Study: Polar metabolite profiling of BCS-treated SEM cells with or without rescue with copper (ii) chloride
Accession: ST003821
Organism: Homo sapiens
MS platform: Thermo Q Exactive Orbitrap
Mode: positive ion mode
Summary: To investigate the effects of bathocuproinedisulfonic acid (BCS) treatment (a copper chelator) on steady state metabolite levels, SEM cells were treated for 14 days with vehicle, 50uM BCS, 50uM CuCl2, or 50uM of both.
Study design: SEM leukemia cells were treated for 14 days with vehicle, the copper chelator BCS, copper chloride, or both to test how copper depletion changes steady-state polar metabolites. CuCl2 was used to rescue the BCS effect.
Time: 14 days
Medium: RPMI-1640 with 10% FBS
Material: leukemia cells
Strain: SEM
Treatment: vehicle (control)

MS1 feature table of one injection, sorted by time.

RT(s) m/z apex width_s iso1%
208 798.629 6.9e4 12 -
208 166.050 6.1e4 15 -
209 599.055 5.9e5 25 -
209 245.065 2.6e5 22 -
209 907.887 1.9e5 21 -
209 97.101 1.5e5 7 -
209 442.911 1.3e5 37 -
209 240.142 8.8e4 62 -
209 902.851 8.7e4 9 -
209 502.004 8.6e4 19 -
209 228.123 8.2e4 28 -
209 133.101 7.0e4 16 -
211 910.845 7.1e5 24 46
211 111.055 5.2e5 13 -
211 121.040 2.3e5 16 -
211 97.652 2.1e5 16 -
211 383.216 2.0e5 67 -
211 183.076 1.9e5 53 -
211 186.089 1.7e5 18 -
211 276.195 1.7e5 28 -
211 469.906 1.5e5 26 -
211 312.126 1.3e5 110 -
211 101.071 1.2e5 26 -
211 327.077 1.2e5 112 -
211 381.169 1.2e5 150 -
211 127.112 8.7e4 20 -
211 549.953 7.9e4 18 -
211 272.185 7.5e4 7 -
211 277.200 7.2e4 40 -
212 894.846 6.5e5 21 34
212 239.175 3.8e5 18 -
212 186.076 2.9e5 38 -
212 112.076 1.6e5 98 -
212 254.084 1.6e5 43 -
212 250.988 1.4e5 88 -
212 199.060 1.2e5 37 -
212 230.175 8.3e4 73 -
212 294.205 7.7e4 25 -
214 905.889 4.6e5 25 44
214 153.066 2.7e5 15 -
214 146.117 2.7e5 18 -
214 502.243 2.5e5 46 -
214 251.082 2.1e5 20 -
214 172.116 1.9e5 104 -
214 461.358 1.9e5 106 -
214 448.231 1.6e5 64 -
214 232.081 1.4e5 31 -
214 326.105 1.4e5 40 -
214 125.107 1.2e5 22 -
214 245.194 1.0e5 94 -
214 200.092 9.3e4 23 -
214 537.167 8.8e4 26 -
214 813.614 8.4e4 25 -
214 124.076 7.9e4 31 -
214 211.140 7.5e4 15 -
214 97.764 6.9e4 10 -
215 532.014 5.7e5 23 -
215 131.034 5.2e5 10 -
215 134.060 1.9e5 15 -
215 315.070 1.8e5 22 -
215 269.065 1.5e5 35 -
215 365.205 1.5e5 37 -
215 286.098 1.2e5 37 -
215 116.143 1.1e5 80 -
215 522.251 1.0e5 69 -
215 419.112 9.7e4 22 -
215 257.149 8.9e4 13 -
215 470.898 7.5e4 18 -
215 114.055 7.1e4 13 -
217 523.955 6.0e5 26 26
217 127.050 2.1e5 15 -
217 219.057 2.0e5 59 -
217 97.102 1.7e5 15 -
217 459.992 1.3e5 58 -
217 214.071 1.2e5 25 -
217 161.107 1.0e5 86 -
217 91.054 1.0e5 70 -
217 413.021 9.3e4 88 -
217 125.023 8.8e4 10 -
217 144.102 8.2e4 19 -
217 200.055 8.1e4 10 -
217 97.213 6.4e4 6 -
218 169.049 5.1e5 23 -
218 213.087 2.8e5 23 -
218 116.071 2.3e5 25 -
218 385.048 1.9e5 19 -
218 422.976 1.3e5 48 -
218 388.340 9.8e4 39 -
218 421.321 8.5e4 22 -
218 173.081 6.1e4 19 -
219 150.055 3.6e5 15 -
219 74.096 2.1e5 101 -
219 313.175 2.0e5 48 -
219 447.940 1.7e5 54 -
219 441.441 1.5e5 22 -
219 362.156 1.3e5 131 -
219 330.008 1.2e5 102 -
219 150.076 1.1e5 25 -
219 293.195 1.1e5 53 -
221 381.019 4.6e5 25 22
221 95.060 2.4e5 18 -
221 195.076 2.1e5 20 -
221 227.103 1.6e5 32 -
221 450.583 1.6e5 18 -
221 194.084 1.4e5 34 -
221 188.063 1.3e5 19 -
221 481.941 1.2e5 32 -
221 484.253 1.1e5 126 -
221 377.144 9.3e4 15 -
221 256.038 8.9e4 29 -
221 131.085 6.2e4 32 -
222 452.321 1.3e5 117 -
222 282.115 1.0e5 105 -
222 98.984 9.8e4 55 -
222 279.093 7.7e4 44 -
222 102.055 7.4e4 10 -
224 257.077 3.4e5 51 -
224 449.980 2.4e5 58 -
224 226.074 2.1e5 15 -
224 216.086 1.7e5 23 -
224 375.091 1.2e5 16 -
224 450.966 1.1e5 22 -
224 811.599 8.5e4 10 -
224 386.162 7.2e4 9 -
224 126.091 6.7e4 19 -
224 213.094 5.8e4 13 -
225 445.926 2.3e5 60 -
225 252.105 8.7e4 25 -
225 254.121 6.4e4 23 -
227 81.045 1.7e5 18 -
227 488.007 1.4e5 61 -
227 139.039 6.2e4 15 -
228 295.210 1.0e5 108 -
228 413.940 9.0e4 12 -
228 231.097 8.5e4 20 -
228 205.191 6.4e4 7 -
228 191.143 6.2e4 9 -
230 450.972 1.9e5 44 -
230 450.578 1.3e5 6 -
230 235.169 9.9e4 19 -
230 136.105 7.7e4 34 -
231 428.950 3.4e5 41 24
231 345.081 1.4e5 18 -
231 171.101 8.8e4 25 -
231 90.547 7.6e4 12 -
231 446.082 7.5e4 23 -
233 143.034 1.3e5 34 -
233 179.064 6.8e4 9 -
234 445.935 4.6e5 66 -
234 441.431 1.1e5 12 -
234 450.592 9.6e4 10 -
234 286.098 9.5e4 45 -
234 294.206 8.7e4 16 -
234 489.001 8.7e4 20 -
234 90.547 8.6e4 12 -
236 237.039 2.7e5 15 -
236 328.010 9.8e4 70 -
236 228.086 6.9e4 13 -
236 870.939 6.8e4 12 -
236 228.123 6.6e4 29 -
236 329.153 6.1e4 15 -
236 90.108 5.8e4 7 -
237 272.076 2.3e5 10 -
237 215.055 1.5e5 19 -
237 242.284 1.4e5 34 -
237 445.380 1.0e5 9 -
237 449.336 9.9e4 105 -
237 493.980 8.7e4 19 -
237 230.175 8.2e4 39 -
237 758.213 8.1e4 10 -
237 197.154 7.9e4 12 -
237 172.141 7.3e4 10 -
237 117.070 6.9e4 18 -
237 733.551 5.8e4 13 -
237 245.072 5.5e4 16 -
238 412.935 4.1e5 67 -
238 113.023 1.5e5 12 -
238 173.064 9.7e4 29 -
238 354.227 8.4e4 15 -
238 111.744 5.8e4 31 -
240 403.118 1.3e5 92 -
240 191.067 9.6e4 16 -
240 448.232 6.2e4 20 -
240 113.060 5.9e4 12 -
240 93.549 5.5e4 9 -
241 111.493 2.5e5 76 -
241 450.584 1.7e5 9 -
241 169.097 7.2e4 19 -
241 174.112 6.9e4 15 -
243 446.027 2.2e5 53 -
243 176.092 1.4e5 26 -
244 487.004 5.2e5 60 -
244 352.016 1.8e5 15 -
244 90.108 1.3e5 10 -
244 462.144 9.0e4 23 -
244 177.112 7.5e4 32 -
244 127.075 6.8e4 20 -
244 191.143 6.6e4 23 -
244 218.082 6.0e4 12 -
246 150.112 2.4e5 15 -
